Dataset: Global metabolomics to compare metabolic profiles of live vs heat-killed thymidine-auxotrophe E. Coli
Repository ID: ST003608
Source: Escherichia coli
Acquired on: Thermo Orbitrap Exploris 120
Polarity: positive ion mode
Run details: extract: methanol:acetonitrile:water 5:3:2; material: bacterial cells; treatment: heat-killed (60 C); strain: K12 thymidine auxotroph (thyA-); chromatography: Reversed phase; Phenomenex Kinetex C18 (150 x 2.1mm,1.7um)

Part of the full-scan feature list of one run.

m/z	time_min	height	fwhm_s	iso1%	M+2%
146.973	3.97	9.9e4	7	-	-
184.989	3.97	9.8e4	4	-	-
481.725	3.97	9.5e4	6	-	-
174.957	3.97	9.3e4	5	-	-
264.873	3.97	6.0e4	4	-	-
107.020	3.97	2.7e5	2	-	-
138.480	3.97	1.8e5	5	-	-
101.012	3.97	1.1e5	5	-	-
97.992	3.97	8.0e4	6	-	-
100.932	3.97	7.4e4	8	-	-
214.004	3.97	7.2e4	7	-	-
404.816	3.97	2.1e5	9	-	-
197.993	3.97	1.7e5	10	-	-
302.896	3.97	1.5e5	4	-	-
278.897	3.97	9.7e4	3	-	-
89.003	3.97	9.0e4	4	-	-
386.874	3.97	8.3e4	8	-	-
145.954	3.97	7.6e4	10	-	-
185.023	3.97	6.7e4	2	-	-
217.998	3.98	2.7e5	19	-	-
160.973	3.98	1.1e5	8	-	-
329.919	3.98	1.0e5	2	-	-
163.984	3.98	7.6e4	6	-	-
184.989	3.98	7.2e4	6	-	-
153.011	3.98	6.5e4	4	-	-
281.248	3.98	4.5e4	2	-	-
131.035	3.98	1.8e5	1	-	-
155.974	3.98	1.2e5	4	-	-
83.038	3.98	1.1e5	9	-	-
313.929	3.98	7.5e4	3	-	-
166.954	3.98	4.9e4	2	-	-
276.897	3.99	4.6e5	15	-	-
363.790	3.99	1.0e5	7	-	-
195.102	3.99	1.0e5	36	-	-
148.472	3.99	8.2e4	5	-	-
138.980	3.99	5.8e4	10	-	-
297.917	3.99	5.8e4	8	-	-
119.957	3.99	5.7e4	7	-	-
157.994	3.99	5.1e4	3	-	-
83.536	3.99	1.4e5	6	-	-
114.972	3.99	1.1e5	12	-	-
154.986	3.99	1.1e5	2	-	-
117.025	3.99	7.8e4	8	-	-
133.927	3.99	7.6e4	8	-	-
408.788	3.99	6.6e4	2	-	-
83.039	3.99	6.0e4	4	-	-
255.939	3.99	5.2e4	3	-	-
87.004	4.00	6.9e5	17	-	-
202.012	4.00	1.2e5	10	-	-
275.889	4.00	9.3e4	8	-	-
132.004	4.00	5.1e4	3	-	-
190.967	4.00	4.7e4	14	-	-
121.966	4.00	4.7e4	2	-	-
130.967	4.00	5.3e5	24	-	-
156.966	4.00	4.4e5	19	-	-
227.983	4.00	4.1e5	19	-	-
182.988	4.00	2.3e5	2	-	-
143.959	4.00	1.3e5	3	-	-
131.035	4.00	1.1e5	1	-	-
296.860	4.00	1.1e5	6	-	-
113.961	4.00	9.8e4	2	-	-
78.500	4.00	7.7e4	5	-	-
89.003	4.00	5.6e4	6	-	-
326.937	4.00	5.5e4	2	-	-
132.975	4.00	5.3e4	8	-	-
174.021	4.01	2.1e5	18	-	-
154.979	4.01	7.1e4	4	-	-
120.536	4.01	6.9e4	5	-	-
113.518	4.01	6.7e4	4	-	-
394.787	4.01	5.9e4	4	-	-
193.006	4.01	3.4e4	2	-	-
109.524	4.01	3.4e5	4	-	-
105.520	4.01	1.3e5	6	-	-
110.026	4.01	9.9e4	1	-	-
69.495	4.01	8.9e4	2	-	-
172.996	4.01	7.3e4	3	-	-
213.946	4.01	6.5e4	4	-	-
214.040	4.01	5.5e4	4	-	-
132.978	4.01	5.2e4	4	-	-
114.558	4.01	5.0e4	2	-	-
110.002	4.01	4.8e4	2	-	-
305.894	4.01	3.8e4	6	-	-
131.534	4.01	7.5e5	5	-	-
89.011	4.01	1.6e5	2	-	-
119.516	4.01	7.8e4	5	-	-
112.024	4.01	6.9e4	9	-	-
193.504	4.01	6.6e4	4	-	-
92.522	4.01	6.3e4	4	-	-
199.181	4.01	4.3e4	5	-	-
155.003	4.02	2.1e5	12	-	-
146.961	4.02	1.6e5	22	-	-
187.960	4.02	1.3e5	10	-	-
145.985	4.02	4.3e4	2	-	-
193.999	4.02	3.6e4	2	-	-
204.967	4.02	3.7e5	24	-	-
154.475	4.02	8.9e4	2	-	-
217.003	4.02	6.8e4	9	-	-
109.516	4.02	6.4e4	1	-	-
170.980	4.02	5.5e4	4	-	-
140.991	4.02	3.8e4	2	-	-
